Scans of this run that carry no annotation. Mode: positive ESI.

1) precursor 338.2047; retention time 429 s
# mass/charge,int
108.042,2077
122.058,649
164.104,3327
221.138,5517
253.129,3986
265.152,9999
308.207,2043
338.205,2187

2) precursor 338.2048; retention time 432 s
# mass/charge,int
108.042,2121
122.058,617
164.105,3366
221.138,5063
253.129,3134
265.152,9999
308.207,2042
338.204,2322

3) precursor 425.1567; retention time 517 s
# mass/charge,int
120.081,1783
190.032,643
233.165,929
423.200,384
425.158,9999

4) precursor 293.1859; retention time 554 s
# mass/charge,int
95.034,3000
122.058,1882
150.089,812
179.128,9623
182.085,764
200.097,820
211.118,5341
223.142,9999
249.186,698
266.197,4484

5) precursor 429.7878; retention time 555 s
# mass/charge,int
86.060,2025
100.076,1158
157.146,5537
227.212,2514
244.215,9999
282.161,1426
300.173,1208
312.160,3142
330.171,2966
348.181,1632

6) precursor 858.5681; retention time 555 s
# mass/charge,int
312.159,3881
330.170,3183
348.181,1185
384.204,871
397.212,1440
399.228,618
468.299,642
512.312,4433
555.366,2583
585.364,9999

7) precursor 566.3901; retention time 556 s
# mass/charge,int
95.034,424
157.146,444
179.128,2365
211.118,1237
223.142,2230
244.215,1474
266.197,1021
296.195,9999

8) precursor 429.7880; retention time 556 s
# mass/charge,int
86.060,1698
100.075,947
157.146,4819
211.076,735
227.212,1955
244.214,9999
282.163,1222
300.172,742
312.160,2622
330.171,2209

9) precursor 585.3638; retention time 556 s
# mass/charge,int
211.076,871
230.057,614
243.102,538
282.161,2143
300.172,1987
312.159,6591
313.164,1021
330.171,6459
348.181,3247
555.366,9999

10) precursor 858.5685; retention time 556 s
# mass/charge,int
312.160,4099
313.162,586
330.170,3059
348.181,1249
384.204,1014
397.212,1448
468.299,570
512.311,4777
555.365,2632
585.364,9999

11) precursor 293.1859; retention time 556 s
# mass/charge,int
108.042,2490
122.058,1793
179.128,9999
200.096,474
211.118,4858
223.142,9770
231.174,839
240.180,908
249.186,829
266.197,4624

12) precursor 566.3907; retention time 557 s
# mass/charge,int
95.034,464
108.042,341
157.146,435
179.128,2418
211.118,1243
223.142,2258
244.215,1232
266.196,1095
296.195,9999

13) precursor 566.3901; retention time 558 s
# mass/charge,int
95.034,510
179.128,2517
211.118,1338
223.142,2376
244.215,737
266.197,1119
296.194,9999

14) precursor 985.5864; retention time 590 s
# mass/charge,int
72.080,548
159.092,1881
225.161,641
270.182,3083
272.176,1390
300.170,2373
318.181,2348
369.250,774
399.238,765
985.584,9999

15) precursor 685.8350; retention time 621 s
# mass/charge,int
70.065,477
86.097,731
120.081,1118
136.076,1289
685.836,9999

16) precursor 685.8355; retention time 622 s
# mass/charge,int
70.065,594
86.096,618
120.081,1025
136.076,1389
256.148,478
685.836,9999

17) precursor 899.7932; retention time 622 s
# mass/charge,int
72.080,352
86.096,413
115.087,1505
130.066,520
136.076,1784
159.092,573
214.155,364
256.145,367
284.140,458
674.845,9999

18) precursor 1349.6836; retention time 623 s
# mass/charge,int
1348.682,9999
1349.685,8554
1350.183,266

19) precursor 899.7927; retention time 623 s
# mass/charge,int
72.080,456
86.097,400
115.087,2044
136.076,2015
159.092,608
243.109,308
284.140,415
472.294,345
674.845,9999

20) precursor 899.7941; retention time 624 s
# mass/charge,int
72.081,413
86.096,372
115.087,1753
136.076,1667
674.844,9999

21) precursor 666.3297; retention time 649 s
# mass/charge,int
70.065,690
120.081,1272
136.076,1714
256.145,333
666.331,9999

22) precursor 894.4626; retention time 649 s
# mass/charge,int
72.080,428
115.087,2132
130.065,1439
159.092,3239
214.155,337
256.145,341
284.140,533
655.340,2863
686.353,9999

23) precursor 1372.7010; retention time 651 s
# mass/charge,int
1309.673,261
1372.702,9999

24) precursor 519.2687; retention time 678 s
# mass/charge,int
84.045,524
95.086,444
97.101,461
126.055,3281
138.055,6650
168.066,2036
195.003,6533
204.087,9999
325.275,1363
519.269,5439

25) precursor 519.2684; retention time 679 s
# mass/charge,int
81.070,305
84.044,806
96.044,348
126.055,3257
138.055,5434
144.066,1776
204.087,9999
519.270,4179

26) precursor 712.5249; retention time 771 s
# mass/charge,int
329.235,536
366.254,4267
369.261,9999
539.388,2981

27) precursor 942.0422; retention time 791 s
# mass/charge,int
159.092,3161
231.113,1979
248.140,4296
256.129,7402
300.171,1907
369.213,7421
440.251,7626
539.317,3298
911.518,2004
942.043,9999

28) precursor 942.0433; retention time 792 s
# mass/charge,int
159.092,2627
248.140,4606
256.129,6708
300.172,1703
369.213,7236
440.250,6938
539.318,3200
638.385,1359
911.515,1763
942.042,9999

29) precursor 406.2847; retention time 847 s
# mass/charge,int
95.086,963
131.002,9999
406.283,4404

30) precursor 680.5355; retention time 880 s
# mass/charge,int
231.144,1142
350.259,6274
353.267,9999
515.396,2939

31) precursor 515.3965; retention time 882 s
# mass/charge,int
112.028,3313
131.002,1727
223.049,2649
231.143,4958
295.195,2359
313.205,1742
331.217,1001
350.258,9999
387.242,2124
515.395,3781

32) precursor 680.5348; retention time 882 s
# mass/charge,int
231.143,945
350.258,5883
353.266,9999
515.396,2566

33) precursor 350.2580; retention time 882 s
# mass/charge,int
95.086,1207
112.028,2912
131.002,6650
231.143,1490
295.194,5234
313.205,3740
350.258,9999

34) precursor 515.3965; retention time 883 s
# mass/charge,int
85.102,595
112.028,3298
131.001,1356
231.143,4760
295.194,2047
313.205,1695
331.216,996
350.258,9999
387.242,1981
515.394,3735

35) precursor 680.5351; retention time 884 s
# mass/charge,int
231.143,1097
350.258,6274
353.266,9999
515.395,2551

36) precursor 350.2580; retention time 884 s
# mass/charge,int
81.070,815
95.085,928
112.028,3606
131.002,8847
295.194,5331
313.205,3935
331.216,3188
350.257,9999

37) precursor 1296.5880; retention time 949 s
# mass/charge,int
637.308,716
659.288,9999
660.291,3545
977.434,1217
1293.584,938
1294.091,704
1294.591,591
1296.587,3867

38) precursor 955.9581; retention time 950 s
# mass/charge,int
581.244,3174
637.305,9999

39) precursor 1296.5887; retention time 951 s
# mass/charge,int
637.306,810
659.288,9999
660.291,3601
977.937,1496
1293.589,680
1294.095,537
1294.597,413
1296.587,3293

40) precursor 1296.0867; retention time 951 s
# mass/charge,int
637.307,694
659.288,9999
660.292,3457
661.295,685
977.938,1179
1293.591,378

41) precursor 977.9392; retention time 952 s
# mass/charge,int
637.306,761
659.287,9999
660.291,3767
974.939,513
977.937,6406

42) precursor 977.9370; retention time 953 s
# mass/charge,int
637.305,625
659.286,9999
660.290,3518
974.944,397
977.936,7016

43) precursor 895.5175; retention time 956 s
# mass/charge,int
178.120,375
234.183,804
250.178,947
265.190,1089
337.118,1673
355.129,557
368.125,750
893.513,863
895.515,9999

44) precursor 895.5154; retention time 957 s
# mass/charge,int
178.121,676
234.185,728
237.044,572
250.179,1156
265.190,881
337.120,1699
366.111,449
368.125,714
893.508,871
895.515,9999

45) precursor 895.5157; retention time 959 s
# mass/charge,int
178.120,503
234.183,680
238.049,638
250.178,947
265.190,1191
336.112,1604
355.132,516
368.124,702
895.514,9999

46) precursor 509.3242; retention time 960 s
# mass/charge,int
81.034,2734
95.086,1985
109.101,518
254.158,6337
509.322,9999

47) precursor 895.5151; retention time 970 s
# mass/charge,int
178.121,713
234.183,947
238.050,680
250.179,1036
265.188,1129
336.111,1919
338.125,1332
355.130,529
368.125,901
895.514,9999

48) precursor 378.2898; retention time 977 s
# mass/charge,int
112.028,3547
131.002,7572
223.050,2191
323.227,3869
341.236,4304
378.288,9999

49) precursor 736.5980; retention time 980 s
# mass/charge,int
245.159,505
378.290,4665
381.298,9999
557.443,2323

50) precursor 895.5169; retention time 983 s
# mass/charge,int
178.120,608
234.184,1232
250.179,958
265.190,940
294.180,617
337.119,1731
366.109,568
368.124,815
893.507,1129
895.513,9999

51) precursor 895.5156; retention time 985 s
# mass/charge,int
232.168,701
234.183,1055
250.180,1394
254.045,606
256.061,771
265.189,1438
336.111,1672
368.125,844
893.508,970
895.513,9999

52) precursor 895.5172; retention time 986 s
# mass/charge,int
234.184,1036
237.042,500
250.178,1086
256.061,603
265.189,905
294.179,482
337.118,1531
355.130,550
368.124,815
895.513,9999

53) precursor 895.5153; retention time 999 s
# mass/charge,int
178.121,535
234.184,1146
250.179,969
265.189,1064
294.181,655
337.117,1664
355.130,537
368.126,916
893.512,948
895.513,9999

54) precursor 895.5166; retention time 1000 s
# mass/charge,int
234.183,1066
250.177,933
256.062,594
265.190,1152
294.179,620
337.118,1706
366.109,587
368.127,851
893.508,1003
895.514,9999

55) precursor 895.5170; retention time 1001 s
# mass/charge,int
178.121,579
234.183,1033
238.050,526
250.178,1045
265.189,1214
336.111,1653
355.130,561
368.124,823
893.510,1114
895.514,9999

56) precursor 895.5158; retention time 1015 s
# mass/charge,int
178.121,618
234.184,989
250.178,1069
254.046,659
256.060,880
265.189,1311
337.117,1958
368.124,904
893.504,1955
895.514,9999

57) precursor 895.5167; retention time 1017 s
# mass/charge,int
178.120,536
234.183,1028
248.162,732
250.178,929
265.189,1262
336.111,1655
338.126,1706
368.125,890
893.502,1865
895.514,9999

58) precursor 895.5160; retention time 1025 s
# mass/charge,int
234.183,1016
236.035,663
238.050,747
248.162,738
250.178,1130
265.188,1288
336.110,2237
368.124,1046
623.318,848
895.512,9999

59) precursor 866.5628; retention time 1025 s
# mass/charge,int
212.201,696
283.121,1080
326.176,1243
356.173,3781
425.231,1752
443.242,900
611.367,1562
680.424,1953
793.508,575
866.558,9999

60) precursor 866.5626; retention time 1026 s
# mass/charge,int
212.201,942
234.183,565
283.121,1521
326.176,1767
356.174,5190
425.231,2182
443.242,1086
611.368,1743
680.425,2231
866.560,9999

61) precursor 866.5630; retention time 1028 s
# mass/charge,int
212.202,859
283.122,1196
326.176,1407
356.174,4228
425.231,1537
443.243,1173
611.367,1365
680.427,1723
793.508,612
866.560,9999

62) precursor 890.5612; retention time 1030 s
# mass/charge,int
234.183,1737
250.179,1172
265.190,1196
296.118,684
337.120,1426
409.249,548
540.333,2025
600.329,9999

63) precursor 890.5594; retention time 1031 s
# mass/charge,int
234.183,1284
250.178,915
265.191,1133
297.126,770
329.117,593
336.112,1483
338.127,951
368.126,750
540.331,1830
600.329,9999

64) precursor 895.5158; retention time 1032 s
# mass/charge,int
234.183,1382
238.050,1056
248.162,1031
250.178,1477
265.189,1726
336.111,2837
351.122,859
368.124,1605
623.319,841
895.513,9999

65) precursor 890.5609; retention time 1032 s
# mass/charge,int
234.183,965
250.178,897
265.189,1042
299.141,801
336.110,1296
368.124,548
413.222,564
427.262,606
540.335,1988
600.328,9999

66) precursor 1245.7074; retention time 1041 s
# mass/charge,int
786.365,926
972.500,3879
1015.542,803
1058.558,427
1243.692,2169
1245.705,9999

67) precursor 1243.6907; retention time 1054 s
# mass/charge,int
829.405,323
972.503,815
1015.546,980
1057.554,2428
1170.636,808
1243.691,9999

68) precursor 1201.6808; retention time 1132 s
# mass/charge,int
760.352,465
829.410,1088
1015.543,3518
1128.625,723
1201.680,9999

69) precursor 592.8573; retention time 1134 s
# mass/charge,int
86.060,967
100.077,492
114.091,705
157.146,4782
212.201,445
227.212,2198
244.215,9999
504.223,787
506.225,923

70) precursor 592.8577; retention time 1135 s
# mass/charge,int
86.060,942
114.092,571
157.146,4348
201.159,431
227.212,1902
244.215,9999
504.223,550

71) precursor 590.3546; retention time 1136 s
# mass/charge,int
86.060,731
114.091,540
157.146,4211
212.200,360
227.212,1533
244.214,9999
274.212,754
504.225,951
506.224,415
534.221,497

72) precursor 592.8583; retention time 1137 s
# mass/charge,int
86.060,814
114.091,585
127.112,585
157.146,4084
212.202,356
227.212,1559
244.215,9999
274.211,760
504.225,718
506.225,662

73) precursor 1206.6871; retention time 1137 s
# mass/charge,int
831.410,1160
833.412,1279
944.488,432
1017.542,3001
1019.545,3316
1132.625,887
1203.680,9999

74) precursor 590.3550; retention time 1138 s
# mass/charge,int
86.060,574
100.076,370
114.091,452
157.146,3266
227.211,1460
244.214,9999
274.212,840
453.750,374
504.225,929
534.222,400

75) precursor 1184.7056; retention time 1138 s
# mass/charge,int
536.225,872
538.223,1030
606.302,799
608.303,843
692.362,3066
694.363,4126
724.361,680
880.496,782
908.494,8153
910.493,9999

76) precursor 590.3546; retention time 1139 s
# mass/charge,int
73.052,343
86.060,598
114.092,413
157.146,3405
227.212,1393
244.215,9999
274.213,809
453.752,380
504.225,913
534.223,435

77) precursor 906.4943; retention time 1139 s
# mass/charge,int
435.167,1672
504.225,6791
517.233,640
534.222,6699
574.300,1681
642.355,1152
647.305,1041
690.360,1218
876.496,5175
906.494,9999

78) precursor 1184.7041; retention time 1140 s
# mass/charge,int
536.223,873
538.224,1213
606.304,597
608.303,893
692.363,3454
694.364,3940
724.361,701
878.498,535
908.496,8969
910.497,9999

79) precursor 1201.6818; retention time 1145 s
# mass/charge,int
829.409,1306
831.416,502
1015.545,3781
1128.632,923
1201.681,9999

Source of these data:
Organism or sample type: Burkholderia cenocepacia
Mass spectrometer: impact II
Preparation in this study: Cultures extracted by ethyl acetate liquid-liquid or C18 SPE; dried extracts in 80% MeOH; Kinetex C18 UHPLC, water/MeCN with formic acid, Bruker Impact II Qq-TOF, positive ESI, data-dependent MS/MS.
Sample: dose: 30 uM; time: 48 h; extract: ethyl acetate liquid-liquid; medium: SCFM2; strain: K56-2
Study: Burkholderia trimethoprim SCFM2vsLB
Tags: Burkholderia cenocepacia, artificial CF sputum media, trimethoprim
